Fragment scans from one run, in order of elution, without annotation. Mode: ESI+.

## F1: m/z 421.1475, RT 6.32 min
strong (>30%): 105.0345
medium (5-30%): 106.0378 109.0276 123.0469 127.0420 266.8460 267.0829 289.0692 307.0788 421.1499

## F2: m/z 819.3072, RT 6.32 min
strong (>30%): 421.1475 422.1476
medium (5-30%): 105.0362 236.7765 289.0752 290.0704 301.0932 307.0767 443.1297 799.9603

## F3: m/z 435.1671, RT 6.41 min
strong (>30%): 131.0490 151.1237 163.0189 165.0151 265.0447 267.0560 269.0555 277.0541
medium (5-30%): 166.9709 249.0358

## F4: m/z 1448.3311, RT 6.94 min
strong (>30%): 527.3347 528.3389
medium (5-30%): 286.9550 431.2775 529.3426 530.3375 581.3003 678.8971 996.1799 1376.7667

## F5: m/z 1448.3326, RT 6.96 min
strong (>30%): 527.3322 528.3293
medium (5-30%): 136.0082 372.4245 409.1621 429.2997 529.3367 943.9863 1133.4209 1193.0009

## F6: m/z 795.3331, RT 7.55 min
strong (>30%): 409.1631 410.1653
medium (5-30%): 286.1436 293.1377 340.1956 362.1836 410.2947 411.1596 530.7918 561.7035

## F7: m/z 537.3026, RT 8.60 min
strong (>30%): 537.3058
medium (5-30%): 98.9915 136.9153 149.0110 156.0329 158.9778 183.0995 203.0528 322.0423 344.9666

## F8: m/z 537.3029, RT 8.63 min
strong (>30%): 537.2993
medium (5-30%): 151.9406 155.8216 203.0472 203.0700 277.1288 343.2015 350.0714 359.9185 379.4483

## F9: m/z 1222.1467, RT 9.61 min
strong (>30%): 301.1426
medium (5-30%): 192.8732 302.1469 400.2162 410.2544 416.2099 485.2181 637.7437 739.3674 1060.7727

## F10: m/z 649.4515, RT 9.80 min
strong (>30%): 649.4526
medium (5-30%): 105.0313 158.9678 243.9472 283.1781 310.9177 326.1697 338.1136 521.6741 575.9004

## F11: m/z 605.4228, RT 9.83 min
strong (>30%): 605.4214
medium (5-30%): 143.0990 270.9349 332.8427 335.8633 355.1804 366.8881 371.8185 423.8539 503.0827

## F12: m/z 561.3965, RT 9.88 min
strong (>30%): 561.3979
medium (5-30%): 104.0019 136.9362 226.9161 308.2147 316.2115 415.9300 451.4812 469.0768 539.3229

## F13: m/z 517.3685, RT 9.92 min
strong (>30%): 517.3705
medium (5-30%): 112.0535 136.0178 166.0945 184.9110 230.0930 230.9301 373.1010 436.9218 453.3014

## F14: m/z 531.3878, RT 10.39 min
strong (>30%): 531.3871
medium (5-30%): 192.1386 206.8637 208.0993 226.9488 293.1206 363.1917 372.1791 432.4359 529.2292

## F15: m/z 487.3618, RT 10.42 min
strong (>30%): 487.3622
medium (5-30%): 109.1048 159.9732 221.1315 221.9488 252.9761 365.0570 401.1658 413.4498 463.4686

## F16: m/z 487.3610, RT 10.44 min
strong (>30%): 487.3620
medium (5-30%): 105.0723 149.0208 197.1312 229.2185 234.2295 324.0207 357.0661 385.4543 466.8081

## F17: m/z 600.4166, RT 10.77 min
strong (>30%): 119.0861 121.1008 131.0855 133.1019 143.0858 145.1007 151.0779 157.1009 171.1163 183.1161

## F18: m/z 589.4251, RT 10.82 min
strong (>30%): 589.4246
medium (5-30%): 177.1323 193.7919 259.8980 298.2368 320.8644 324.0560 571.8668 580.6721 587.4107

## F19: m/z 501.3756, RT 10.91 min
strong (>30%): 501.3762
medium (5-30%): 158.9627 184.8974 262.7487 268.0792 284.7209 399.3309 431.2531 472.2198 499.3708

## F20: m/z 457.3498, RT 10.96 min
strong (>30%): 457.3497
medium (5-30%): 177.1189 184.8917 189.1704 329.8784 347.2908 359.7931 375.9779 395.0147 418.9992

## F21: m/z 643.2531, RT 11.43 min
strong (>30%): 643.2491
medium (5-30%): 133.0995 163.1096 266.0267 301.2077 314.8959 407.3246 468.7572 607.4033 637.8689

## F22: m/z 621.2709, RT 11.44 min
strong (>30%): 461.2007 474.2075 475.2089 533.2506 561.2427 562.2524 594.2733 621.2698
medium (5-30%): 476.2021 593.2722

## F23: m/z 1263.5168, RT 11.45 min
strong (>30%): 643.2535 644.2576
medium (5-30%): 645.2523
weak (<5%): 226.9510 321.8455 541.1795 579.4401 643.6677 647.2983 731.4383

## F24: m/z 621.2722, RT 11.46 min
strong (>30%): 533.2592 561.2435 562.2582 593.2761 621.2714
medium (5-30%): 431.1769 445.2036 447.2184 459.1743 563.2469

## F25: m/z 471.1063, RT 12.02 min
strong (>30%): 116.0536 172.1165
medium (5-30%): 117.0560 128.1421 130.0699 173.1171 174.1120 195.9923 286.0318 471.1107

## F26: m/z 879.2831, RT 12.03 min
strong (>30%): 172.1146 226.9493 471.1032 473.1018
medium (5-30%): 116.0520 128.1462 158.9610 362.9525 472.1107 474.1000

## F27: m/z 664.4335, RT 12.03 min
strong (>30%): 664.4277
medium (5-30%): 158.9650 172.1142 193.0886 253.8816 320.8606 322.8852 362.9198 628.9276 661.3900

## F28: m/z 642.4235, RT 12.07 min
strong (>30%): 642.4228
medium (5-30%): 137.0117 138.9863 153.0057 158.9694 216.9277 245.8659 294.9362 329.8464 602.3961

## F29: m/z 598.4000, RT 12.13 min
strong (>30%): 598.3956
medium (5-30%): 146.9290 158.9641 164.9962 189.0532 189.0860 200.9527 226.9574 522.0522 590.1691

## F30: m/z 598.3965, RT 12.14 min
strong (>30%): 598.3939
medium (5-30%): 158.9600 179.0287 213.0088 221.1606 226.9477 233.1644 283.0945 463.1810 562.3692

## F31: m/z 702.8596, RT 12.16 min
strong (>30%): 158.9664 226.9497
medium (5-30%): 181.0876 183.9296 184.8972 242.9191 301.3345 362.9264 498.9210 699.4492

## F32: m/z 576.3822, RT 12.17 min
strong (>30%): 576.3839
medium (5-30%): 144.0718 178.1163 215.1226 227.9571 271.8886 377.2256 483.6667 571.6996 573.4156

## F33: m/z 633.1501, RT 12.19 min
strong (>30%): 226.9518 633.1477
medium (5-30%): 119.8816 158.9653 562.7079 598.4114 598.8964 627.2865 628.4934 630.2722

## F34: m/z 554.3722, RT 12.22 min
strong (>30%): 554.3716
medium (5-30%): 124.9217 129.9951 133.0881 329.2431 494.1630 551.4255 551.6078 552.2203 552.6226

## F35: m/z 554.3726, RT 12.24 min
strong (>30%): 554.3715
medium (5-30%): 329.2395 385.1570 416.2829 432.0429 485.2575 518.3431 551.6135 552.3560 552.6351

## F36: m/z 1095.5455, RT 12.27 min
strong (>30%): 681.3445 959.5641 960.5719 961.5707
medium (5-30%): 226.9511 294.9464 422.8994 682.3597 797.5317 884.2924

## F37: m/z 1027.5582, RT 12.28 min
strong (>30%): 681.3491 959.5735 960.5792
medium (5-30%): 226.9647 347.0872 362.9330 682.3497 797.5401 961.5787 962.5855

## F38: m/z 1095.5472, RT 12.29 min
strong (>30%): 959.5756 960.5730
medium (5-30%): 226.9551 259.0711 335.2582 347.0952 681.3542 682.3511 959.6526 961.5923

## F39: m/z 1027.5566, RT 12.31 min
strong (>30%): 959.5713 960.5787
medium (5-30%): 158.9673 226.9541 352.8962 362.9317 681.3470 798.4922 961.5922 962.5761

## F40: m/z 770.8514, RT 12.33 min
strong (>30%): 158.9655 226.9503
medium (5-30%): 129.9905 178.9594 195.0072 265.9660 362.9301 430.9121 496.8606 736.4688

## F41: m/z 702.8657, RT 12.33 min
strong (>30%): 158.9640 226.9502
medium (5-30%): 136.1058 147.8977 222.9041 227.2006 227.9553 294.9394 670.8880 699.0142

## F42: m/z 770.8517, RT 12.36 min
strong (>30%): 226.9500 362.9225
medium (5-30%): 156.9665 158.9632 198.9712 265.9652 294.9356 319.1165 370.8327 474.1897

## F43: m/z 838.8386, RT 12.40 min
strong (>30%): 226.9516 362.9279
medium (5-30%): 158.9639 271.1607 363.9597 366.9182 381.3232 382.3184 496.9140 500.0423

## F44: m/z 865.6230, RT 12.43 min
strong (>30%): 865.6248
medium (5-30%): 186.8454 226.9515 243.9408 279.1730 388.8368 465.2301 552.8511 797.8721 821.1622

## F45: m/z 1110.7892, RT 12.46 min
strong (>30%): 226.9515 362.9234 430.9075
medium (5-30%): 227.9531 404.9143 456.8164 498.9015 624.8619 743.0843 825.8292

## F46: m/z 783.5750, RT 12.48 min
strong (>30%): 393.2970 413.2651
medium (5-30%): 301.1408 394.3005 395.3029 414.2704
weak (<5%): 171.0611 189.0132 226.9498 780.5625

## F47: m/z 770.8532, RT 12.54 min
strong (>30%): 158.9632 226.9516
medium (5-30%): 161.1305 228.9561 294.9382 362.9248 414.7614 430.9141 439.2959 491.2559

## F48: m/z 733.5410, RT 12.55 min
strong (>30%): 733.5422
medium (5-30%): 158.9630 200.9863 226.9498 265.9651 329.2393 394.2993 394.8808 430.9182 463.8236

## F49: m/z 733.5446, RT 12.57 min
strong (>30%): 733.5405
medium (5-30%): 158.9632 175.0300 226.7478 226.9496 393.2922 394.2796 394.3221 430.9157 481.0136

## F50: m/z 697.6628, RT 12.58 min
strong (>30%): 226.9557 360.3243
medium (5-30%): 158.9568 159.9728 168.9900 311.2964 334.7694 360.1785 361.3250 486.2308

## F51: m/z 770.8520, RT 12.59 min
strong (>30%): 226.9517
medium (5-30%): 158.9641 179.9938 226.9861 227.9568 294.9377 313.2692 362.9259 430.9037 707.5008

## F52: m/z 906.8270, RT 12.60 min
strong (>30%): 226.9516 362.9220 430.9116
medium (5-30%): 158.9628 207.0266 209.8685 294.9406 381.9640 429.2997 568.8431

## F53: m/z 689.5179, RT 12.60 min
strong (>30%): 689.5115
medium (5-30%): 106.9552 129.9927 158.9632 179.0018 226.9502 278.9402 434.8972 651.4159 670.6866

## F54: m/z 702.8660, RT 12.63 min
strong (>30%): 158.9657 226.9498 362.9242
medium (5-30%): 129.9995 143.0845 150.0109 227.9512 294.9348 430.9005 640.7472

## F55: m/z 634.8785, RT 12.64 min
strong (>30%): 226.9506
medium (5-30%): 101.0795 158.9658 161.0874 183.7920 184.8810 210.0849 227.9512 353.7448 573.0236

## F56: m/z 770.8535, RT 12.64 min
strong (>30%): 226.9523 362.9235
medium (5-30%): 113.0436 158.9658 219.9190 294.9328 368.8918 431.9142 440.9115 698.4303

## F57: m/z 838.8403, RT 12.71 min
strong (>30%): 158.9651 226.9503 362.9289
medium (5-30%): 294.9389 296.9249 298.9207 363.9281 430.9169 431.9151 708.0458

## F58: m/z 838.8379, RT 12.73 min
strong (>30%): 158.9648 226.9519 362.9261
medium (5-30%): 171.0922 294.9327 298.9175 430.9169 471.9424 498.9107 566.8909

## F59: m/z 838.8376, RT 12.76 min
strong (>30%): 226.9510 362.9264
medium (5-30%): 158.9643 205.1067 253.9862 294.9321 430.9172 479.2646 498.9032 823.3707

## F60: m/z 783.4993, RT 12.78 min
strong (>30%): 783.4989
medium (5-30%): 226.9507 233.8239 236.9844 413.2220 415.1784 429.2130 505.2777 519.2827 520.4514

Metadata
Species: Psychotria gracilenta
Instrument: impact
Preparation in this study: Plant extracts analysed at 10x, 20x or 100x dilution by LC-MS/MS on a Bruker impact QTOF.
Dose: 10x dilution
Material: plant extract
Title: Psychotria Plant Extracts
MassIVE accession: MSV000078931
